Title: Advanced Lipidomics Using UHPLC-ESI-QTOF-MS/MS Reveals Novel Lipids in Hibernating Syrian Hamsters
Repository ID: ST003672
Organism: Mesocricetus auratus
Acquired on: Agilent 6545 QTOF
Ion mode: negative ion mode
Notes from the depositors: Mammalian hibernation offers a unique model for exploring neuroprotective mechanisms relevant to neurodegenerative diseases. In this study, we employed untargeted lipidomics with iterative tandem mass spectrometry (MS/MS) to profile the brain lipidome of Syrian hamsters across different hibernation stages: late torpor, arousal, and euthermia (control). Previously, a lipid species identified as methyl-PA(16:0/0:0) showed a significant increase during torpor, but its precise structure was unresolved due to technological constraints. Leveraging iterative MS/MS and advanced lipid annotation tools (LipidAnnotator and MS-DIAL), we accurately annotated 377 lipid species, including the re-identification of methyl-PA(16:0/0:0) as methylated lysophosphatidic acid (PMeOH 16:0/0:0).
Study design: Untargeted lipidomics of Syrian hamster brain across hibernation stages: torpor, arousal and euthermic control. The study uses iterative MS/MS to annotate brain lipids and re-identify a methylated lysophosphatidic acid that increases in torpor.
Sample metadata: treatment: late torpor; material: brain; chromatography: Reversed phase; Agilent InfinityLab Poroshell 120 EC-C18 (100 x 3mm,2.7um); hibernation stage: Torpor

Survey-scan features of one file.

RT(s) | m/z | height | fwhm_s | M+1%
801 | 888.802 | 2.2e3 | 4 | 64
802 | 1064.909 | 1.5e3 | 6 | 88
802 | 118.040 | 8.8e2 | 63 | -
802 | 904.843 | 2.0e3 | 5 | 68
802 | 138.018 | 8.3e2 | 50 | -
802 | 731.007 | 7.9e2 | 74 | -
802 | 891.775 | 6.7e2 | 4 | -
803 | 127.075 | 7.1e2 | 12 | -
803 | 1022.953 | 6.5e2 | 5 | -
803 | 398.334 | 6.9e2 | 8 | -
804 | 1170.988 | 7.1e2 | 5 | -
804 | 785.012 | 6.6e2 | 35 | -
804 | 786.993 | 7.5e2 | 10 | -
805 | 259.998 | 7.0e2 | 9 | -
805 | 790.946 | 6.9e2 | 57 | -
805 | 185.117 | 7.3e2 | 17 | -
805 | 868.993 | 7.2e2 | 147 | -
806 | 309.172 | 2.1e3 | 345 | -
806 | 213.149 | 8.0e2 | 10 | -
806 | 298.246 | 7.5e2 | 9 | -
807 | 892.833 | 1.5e3 | 7 | 49
807 | 195.024 | 8.0e2 | 78 | -
807 | 734.963 | 6.8e2 | 40 | -
807 | 139.022 | 6.7e2 | 4 | -
808 | 566.992 | 7.4e2 | 7 | -
809 | 1039.900 | 6.7e2 | 4 | -
809 | 180.014 | 9.4e2 | 20 | -
809 | 120.923 | 8.1e2 | 38 | -
809 | 430.984 | 7.3e2 | 8 | -
810 | 446.967 | 7.8e2 | 27 | -
810 | 465.466 | 6.6e2 | 73 | -
811 | 605.022 | 1.6e3 | 93 | -
811 | 783.719 | 8.4e2 | 8 | -
811 | 199.006 | 7.6e2 | 79 | -
811 | 767.677 | 7.6e2 | 12 | -
812 | 780.743 | 2.8e3 | 7 | 57
812 | 824.770 | 2.0e3 | 7 | 59
812 | 470.301 | 9.1e2 | 15 | -
812 | 312.171 | 3.6e3 | 343 | -
812 | 171.101 | 1.9e3 | 61 | -
812 | 472.002 | 1.3e3 | 313 | -
812 | 552.028 | 7.6e2 | 37 | -
813 | 751.567 | 2.6e3 | 86 | 59
813 | 792.744 | 1.9e3 | 6 | 52
813 | 571.192 | 7.6e2 | 114 | -
813 | 788.964 | 6.7e2 | 27 | -
813 | 164.888 | 6.6e2 | 2 | -
813 | 198.974 | 6.6e2 | 7 | -
814 | 549.560 | 1.8e3 | 8 | -
814 | 888.800 | 8.4e2 | 4 | -
814 | 1090.922 | 1.3e3 | 7 | 75
814 | 157.086 | 7.6e2 | 39 | -
815 | 120.039 | 1.2e3 | 18 | -
815 | 550.564 | 8.0e2 | 14 | -
815 | 181.991 | 7.3e2 | 52 | -
815 | 700.480 | 7.2e2 | 208 | -
816 | 383.174 | 6.5e2 | 11 | -
816 | 450.330 | 1.9e3 | 250 | -
816 | 353.202 | 1.2e3 | 79 | -
816 | 340.329 | 8.1e2 | 146 | -
816 | 225.994 | 6.7e2 | 29 | -
817 | 905.828 | 2.7e3 | 7 | 77
817 | 381.232 | 8.2e2 | 155 | -
818 | 331.035 | 1.0e3 | 85 | -
818 | 734.961 | 7.8e2 | 11 | -
818 | 422.996 | 7.5e2 | 17 | -
818 | 483.304 | 8.6e2 | 54 | -
818 | 504.999 | 6.9e2 | 4 | -
818 | 242.219 | 6.5e2 | 10 | -
819 | 583.244 | 9.7e2 | 132 | -
819 | 475.405 | 8.6e2 | 135 | -
819 | 1015.817 | 2.3e3 | 6 | 73
819 | 221.153 | 7.6e2 | 136 | -
819 | 313.237 | 7.0e2 | 20 | -
819 | 878.816 | 6.9e2 | 5 | -
820 | 989.801 | 7.2e2 | 4 | 71
820 | 1018.793 | 7.0e2 | 4 | -
820 | 922.844 | 6.6e2 | 8 | -
820 | 393.170 | 1.6e3 | 346 | -
820 | 127.075 | 7.4e2 | 36 | -
821 | 117.018 | 7.4e2 | 75 | -
822 | 347.045 | 6.8e2 | 4 | -
822 | 797.016 | 6.5e2 | 8 | -
823 | 797.734 | 1.1e3 | 7 | 43
823 | 773.006 | 1.1e3 | 88 | -
823 | 842.966 | 7.1e2 | 15 | -
824 | 893.792 | 1.3e3 | 4 | 53
824 | 858.949 | 7.5e2 | 58 | -
824 | 794.760 | 4.1e3 | 8 | 57
824 | 305.056 | 8.9e2 | 14 | -
824 | 591.024 | 8.4e2 | 89 | -
825 | 570.972 | 8.4e2 | 201 | -
825 | 746.969 | 7.1e2 | 8 | -
826 | 838.785 | 2.2e3 | 9 | 62
826 | 1053.884 | 1.6e3 | 5 | 84
826 | 482.297 | 1.1e3 | 3 | -
826 | 734.963 | 8.2e2 | 22 | -
826 | 841.760 | 6.7e2 | 11 | -
826 | 665.247 | 6.7e2 | 24 | -
827 | 523.032 | 2.5e3 | 343 | -
827 | 806.759 | 8.8e2 | 8 | 60
828 | 594.990 | 7.5e2 | 34 | -
828 | 269.211 | 1.9e3 | 245 | -
828 | 932.875 | 1.4e3 | 8 | 63
828 | 854.983 | 6.9e2 | 4 | -
829 | 132.922 | 2.9e3 | 346 | -
829 | 416.988 | 8.2e2 | 101 | -
830 | 563.575 | 1.4e3 | 8 | -
830 | 567.000 | 7.1e2 | 3 | -
830 | 482.319 | 1.6e3 | 39 | -
830 | 255.196 | 7.8e2 | 4 | -
830 | 446.979 | 7.1e2 | 4 | -
832 | 920.863 | 1.7e3 | 7 | 60
832 | 185.117 | 7.1e2 | 71 | -
832 | 564.578 | 6.9e2 | 8 | -
832 | 892.833 | 1.3e3 | 6 | 54
833 | 1030.011 | 7.3e2 | 308 | -
834 | 936.859 | 9.7e2 | 10 | 68
834 | 180.015 | 7.1e2 | 10 | -
834 | 910.993 | 6.6e2 | 76 | -
835 | 842.962 | 7.1e2 | 17 | -
835 | 709.560 | 6.9e2 | 6 | -
835 | 213.148 | 6.9e2 | 39 | -
836 | 389.999 | 1.2e3 | 85 | -
836 | 567.000 | 7.0e2 | 2 | -
836 | 790.946 | 7.2e2 | 45 | -
837 | 804.936 | 8.0e2 | 88 | -
837 | 498.992 | 7.8e2 | 65 | -
837 | 120.923 | 1.1e3 | 10 | -
838 | 808.775 | 1.8e3 | 10 | 57
838 | 482.298 | 1.3e3 | 11 | -
839 | 326.186 | 3.9e3 | 345 | -
839 | 852.801 | 8.0e2 | 8 | -
839 | 689.015 | 1.6e3 | 316 | -
839 | 341.198 | 1.2e3 | 131 | -
840 | 745.011 | 7.2e2 | 43 | -
840 | 242.220 | 7.1e2 | 47 | -
841 | 232.169 | 1.3e3 | 162 | -
841 | 364.974 | 7.3e2 | 7 | -
841 | 173.080 | 6.7e2 | 14 | -
841 | 820.775 | 1.2e3 | 9 | 66
841 | 890.817 | 9.2e2 | 5 | 56
842 | 277.027 | 2.3e3 | 343 | -
843 | 145.049 | 6.8e2 | 13 | -
844 | 870.969 | 7.0e2 | 35 | -
844 | 983.994 | 1.4e3 | 359 | -
844 | 703.571 | 7.1e2 | 11 | -
845 | 933.859 | 1.5e3 | 8 | -
846 | 934.870 | 1.5e3 | 9 | 52
846 | 906.849 | 8.7e2 | 9 | -
847 | 382.376 | 9.4e2 | 176 | -
847 | 720.589 | 8.9e2 | 92 | -
847 | 552.032 | 8.8e2 | 14 | -
847 | 577.591 | 8.2e2 | 24 | -
847 | 445.254 | 6.7e2 | 52 | -
847 | 510.350 | 6.6e2 | 18 | -
848 | 353.202 | 1.0e3 | 49 | -
848 | 907.852 | 6.5e2 | 7 | -
848 | 653.195 | 6.5e2 | 32 | -
848 | 734.963 | 7.7e2 | 17 | -
849 | 595.023 | 8.3e2 | 146 | -
849 | 451.328 | 7.6e2 | 128 | -
849 | 526.988 | 1.8e3 | 346 | -
850 | 950.875 | 1.0e3 | 7 | 58
850 | 227.200 | 2.7e3 | 338 | -
850 | 552.025 | 6.5e2 | 4 | -
851 | 157.086 | 7.9e2 | 126 | -
851 | 818.950 | 7.7e2 | 52 | -
851 | 241.216 | 3.1e3 | 411 | -
851 | 270.250 | 8.9e2 | 50 | -
852 | 482.319 | 1.4e3 | 26 | -
852 | 918.848 | 1.2e3 | 5 | 53
852 | 872.949 | 7.8e2 | 77 | -
852 | 364.976 | 7.3e2 | 24 | -
853 | 117.018 | 7.3e2 | 19 | -
853 | 957.966 | 6.6e2 | 8 | -
853 | 417.210 | 6.6e2 | 78 | -
853 | 324.962 | 6.8e2 | 10 | -
854 | 446.966 | 1.0e3 | 25 | -
854 | 842.959 | 7.6e2 | 8 | -
854 | 830.955 | 6.6e2 | 2 | -
854 | 364.958 | 6.6e2 | 5 | -
854 | 822.790 | 2.5e3 | 9 | 60
854 | 482.297 | 9.8e2 | 9 | -
854 | 582.369 | 8.5e2 | 70 | -
854 | 137.024 | 6.8e2 | 13 | -
855 | 866.817 | 7.2e2 | 9 | 61
855 | 280.977 | 1.1e3 | 340 | -
856 | 801.987 | 6.7e2 | 13 | -
856 | 288.994 | 7.6e2 | 43 | -
857 | 458.977 | 6.8e2 | 123 | -
857 | 834.790 | 6.6e2 | 5 | -
858 | 858.948 | 7.4e2 | 24 | -
858 | 305.055 | 8.7e2 | 10 | -
858 | 475.173 | 8.3e2 | 247 | -
859 | 591.020 | 8.9e2 | 20 | -
860 | 401.018 | 8.6e2 | 108 | -
860 | 667.514 | 7.7e2 | 73 | -
861 | 199.096 | 7.8e2 | 73 | -
861 | 445.253 | 7.6e2 | 9 | -
861 | 523.367 | 7.5e2 | 59 | -
861 | 948.894 | 8.7e2 | 9 | -
861 | 483.306 | 6.5e2 | 11 | -
862 | 566.027 | 7.1e2 | 123 | -
862 | 842.964 | 6.9e2 | 22 | -
862 | 557.176 | 6.6e2 | 19 | -
863 | 965.893 | 7.2e2 | 12 | -
863 | 920.865 | 1.3e3 | 8 | 75
863 | 173.080 | 9.2e2 | 29 | -
863 | 636.004 | 6.8e2 | 6 | -
864 | 227.163 | 6.8e2 | 11 | -
864 | 446.967 | 1.0e3 | 4 | -
864 | 359.186 | 9.2e2 | 22 | -
865 | 964.889 | 1.2e3 | 8 | -
865 | 255.197 | 8.0e2 | 6 | -
865 | 591.607 | 7.1e2 | 19 | -
865 | 404.267 | 6.8e2 | 27 | -
866 | 213.038 | 6.5e2 | 4 | -
867 | 444.006 | 7.4e2 | 3 | -
867 | 483.301 | 7.3e2 | 2 | -
868 | 317.019 | 1.2e3 | 20 | -
868 | 484.024 | 6.6e2 | 7 | -
868 | 265.146 | 3.4e3 | 345 | -
868 | 313.166 | 1.1e3 | 104 | -
869 | 416.988 | 7.7e2 | 23 | -
870 | 238.073 | 8.4e2 | 75 | -
870 | 118.040 | 7.3e2 | 113 | -
870 | 681.529 | 6.8e2 | 48 | -
870 | 855.006 | 6.6e2 | 5 | -
870 | 775.972 | 6.5e2 | 6 | -
870 | 510.350 | 6.6e2 | 40 | -
871 | 297.242 | 2.3e3 | 420 | -
871 | 567.003 | 7.5e2 | 16 | -
872 | 746.975 | 8.3e2 | 112 | -
872 | 565.024 | 3.2e3 | 335 | -
872 | 451.328 | 7.5e2 | 19 | -
872 | 858.951 | 7.3e2 | 18 | -
873 | 836.806 | 8.6e2 | 10 | -
873 | 854.995 | 6.7e2 | 3 | -
874 | 848.806 | 8.5e2 | 7 | 51
874 | 872.958 | 6.5e2 | 5 | -
874 | 607.012 | 6.6e2 | 26 | -
874 | 731.002 | 6.5e2 | 7 | -
874 | 446.980 | 6.5e2 | 4 | -
875 | 482.319 | 1.2e3 | 57 | -
876 | 446.964 | 7.7e2 | 18 | -
876 | 128.034 | 7.5e2 | 15 | -
876 | 552.030 | 7.0e2 | 29 | -
877 | 180.014 | 8.1e2 | 60 | -
877 | 137.024 | 7.0e2 | 20 | -
877 | 653.195 | 6.8e2 | 6 | -
878 | 872.950 | 7.7e2 | 15 | -
879 | 860.924 | 9.9e2 | 288 | -
879 | 962.906 | 6.9e2 | 9 | -
880 | 485.001 | 1.7e3 | 336 | -
880 | 934.880 | 9.5e2 | 10 | 72
881 | 461.334 | 7.9e2 | 265 | -
881 | 842.971 | 6.5e2 | 4 | -
882 | 594.990 | 6.7e2 | 20 | -
883 | 978.907 | 8.0e2 | 13 | -
883 | 818.954 | 6.9e2 | 11 | -
883 | 567.019 | 6.6e2 | 3 | -
884 | 731.010 | 8.1e2 | 15 | -
884 | 842.963 | 7.2e2 | 8 | 65
884 | 619.032 | 1.1e3 | 328 | -
885 | 591.024 | 9.2e2 | 20 | -
886 | 403.263 | 1.6e3 | 343 | -
886 | 127.075 | 7.9e2 | 108 | -
887 | 427.017 | 2.7e3 | 350 | -
887 | 145.049 | 6.9e2 | 28 | -
887 | 424.423 | 6.5e2 | 8 | -
887 | 850.822 | 8.4e2 | 9 | -
887 | 788.977 | 6.9e2 | 6 | -
888 | 605.022 | 1.6e3 | 64 | -
888 | 854.993 | 6.7e2 | 11 | -
888 | 650.978 | 1.7e3 | 316 | -
888 | 483.302 | 7.2e2 | 13 | -
888 | 652.971 | 7.1e2 | 50 | -
888 | 288.995 | 6.6e2 | 46 | -
889 | 362.980 | 1.6e3 | 310 | -
889 | 313.166 | 1.3e3 | 157 | -
889 | 563.027 | 6.6e2 | 16 | -
889 | 187.061 | 6.6e2 | 8 | -
891 | 451.328 | 7.2e2 | 13 | -
891 | 242.220 | 7.1e2 | 22 | -
892 | 482.297 | 1.1e3 | 15 | -
892 | 858.950 | 6.9e2 | 47 | -
892 | 359.030 | 3.5e3 | 344 | -
892 | 345.014 | 2.7e3 | 344 | -
893 | 537.029 | 9.4e2 | 340 | -
893 | 383.351 | 7.1e2 | 104 | -
893 | 430.985 | 6.5e2 | 18 | -
895 | 446.964 | 7.1e2 | 6 | -
895 | 498.992 | 7.0e2 | 66 | -
895 | 976.925 | 7.7e2 | 11 | -
895 | 313.237 | 7.1e2 | 73 | -
896 | 503.205 | 8.3e2 | 326 | -
896 | 266.149 | 7.1e2 | 18 | -
896 | 580.996 | 9.2e2 | 135 | -
896 | 373.202 | 8.7e2 | 145 | -
896 | 648.030 | 7.9e2 | 146 | -
896 | 207.011 | 7.0e2 | 10 | -
897 | 483.021 | 3.3e3 | 344 | -
897 | 790.949 | 6.8e2 | 14 | -
897 | 948.895 | 1.1e3 | 10 | -
898 | 181.991 | 7.3e2 | 81 | -
898 | 194.081 | 8.8e2 | 30 | -
898 | 355.284 | 8.2e2 | 262 | -
898 | 1039.925 | 6.9e2 | 79 | -
899 | 949.898 | 8.3e2 | 9 | 51
899 | 582.369 | 7.2e2 | 49 | -
899 | 992.922 | 1.0e3 | 8 | 71
899 | 854.984 | 7.0e2 | 10 | -
900 | 398.334 | 7.5e2 | 64 | -
900 | 495.040 | 1.1e3 | 291 | -
901 | 304.046 | 1.5e3 | 59 | -
902 | 142.019 | 4.3e3 | 352 | -
902 | 815.988 | 7.4e2 | 49 | -
902 | 117.018 | 6.9e2 | 22 | -
902 | 388.997 | 6.8e2 | 68 | -
903 | 872.949 | 7.4e2 | 27 | -
904 | 183.101 | 2.0e3 | 366 | -
904 | 295.226 | 7.6e2 | 5 | -
904 | 746.976 | 6.9e2 | 32 | -
904 | 353.202 | 1.3e3 | 167 | -
904 | 321.210 | 7.1e2 | 55 | -
905 | 169.086 | 8.5e2 | 64 | -
905 | 818.950 | 6.6e2 | 20 | -
905 | 282.951 | 6.6e2 | 10 | -
907 | 271.227 | 1.3e3 | 86 | -
908 | 225.993 | 9.1e2 | 85 | -
908 | 591.023 | 8.1e2 | 64 | -
908 | 566.998 | 7.3e2 | 5 | -
909 | 482.297 | 9.2e2 | 14 | -
909 | 554.003 | 6.9e2 | 13 | -
910 | 340.202 | 3.6e3 | 344 | -
910 | 402.998 | 1.3e3 | 320 | -
910 | 407.186 | 1.8e3 | 321 | -
910 | 663.001 | 8.6e2 | 231 | -
910 | 241.179 | 6.8e2 | 96 | -
912 | 790.941 | 7.6e2 | 7 | -
913 | 563.025 | 7.6e2 | 15 | -
913 | 677.025 | 6.9e2 | 43 | -
914 | 870.966 | 7.1e2 | 51 | -
914 | 567.004 | 7.4e2 | 7 | -
915 | 194.987 | 7.1e2 | 6 | -
916 | 801.006 | 7.0e2 | 10 | -
916 | 298.246 | 7.5e2 | 24 | -
916 | 552.027 | 7.4e2 | 32 | -
917 | 239.127 | 7.7e2 | 183 | -
918 | 687.023 | 1.1e3 | 340 | -
918 | 426.365 | 7.5e2 | 271 | -
918 | 540.980 | 8.6e2 | 185 | -
918 | 962.911 | 8.2e2 | 9 | 84
919 | 389.029 | 8.2e2 | 285 | -
919 | 138.019 | 7.4e2 | 8 | -
920 | 266.149 | 6.7e2 | 37 | -
921 | 413.038 | 1.4e3 | 206 | -
921 | 446.980 | 6.7e2 | 8 | -
922 | 842.963 | 7.6e2 | 26 | 69
922 | 495.441 | 7.0e2 | 89 | -
924 | 734.962 | 8.5e2 | 148 | -
925 | 853.001 | 8.9e2 | 267 | -
925 | 731.009 | 8.2e2 | 32 | -
925 | 445.255 | 6.8e2 | 8 | -
925 | 471.278 | 6.7e2 | 6 | -
926 | 305.055 | 8.2e2 | 4 | -
926 | 709.942 | 7.6e2 | 50 | -
926 | 868.995 | 6.7e2 | 36 | -
926 | 912.968 | 6.8e2 | 43 | -
927 | 199.096 | 6.9e2 | 140 | -
927 | 125.096 | 7.6e2 | 11 | -
928 | 773.005 | 1.2e3 | 249 | -
928 | 870.967 | 6.8e2 | 8 | -
929 | 257.238 | 2.9e3 | 411 | -
929 | 513.020 | 7.2e2 | 129 | -
929 | 952.989 | 6.9e2 | 47 | -
929 | 186.113 | 7.8e2 | 137 | -
929 | 207.011 | 6.9e2 | 21 | -
930 | 446.963 | 9.7e2 | 27 | -
930 | 872.948 | 9.5e2 | 159 | -
930 | 110.975 | 6.8e2 | 49 | -
930 | 364.956 | 6.5e2 | 11 | -
931 | 471.280 | 6.9e2 | 103 | -
931 | 731.009 | 6.5e2 | 4 | -
932 | 566.997 | 6.9e2 | 8 | -
932 | 488.969 | 8.3e2 | 327 | -
933 | 139.005 | 8.0e2 | 114 | -
933 | 595.994 | 1.3e3 | 305 | -
933 | 652.971 | 8.7e2 | 178 | -
934 | 387.217 | 9.5e2 | 282 | -
934 | 418.325 | 7.4e2 | 38 | -
934 | 858.951 | 7.0e2 | 16 | -
935 | 611.275 | 9.3e2 | 331 | -
935 | 221.003 | 6.6e2 | 6 | -
936 | 1051.945 | 8.8e2 | 331 | -
936 | 788.970 | 6.8e2 | 53 | -
937 | 482.297 | 8.5e2 | 14 | -
937 | 843.974 | 6.7e2 | 8 | -
938 | 832.932 | 8.6e2 | 152 | -
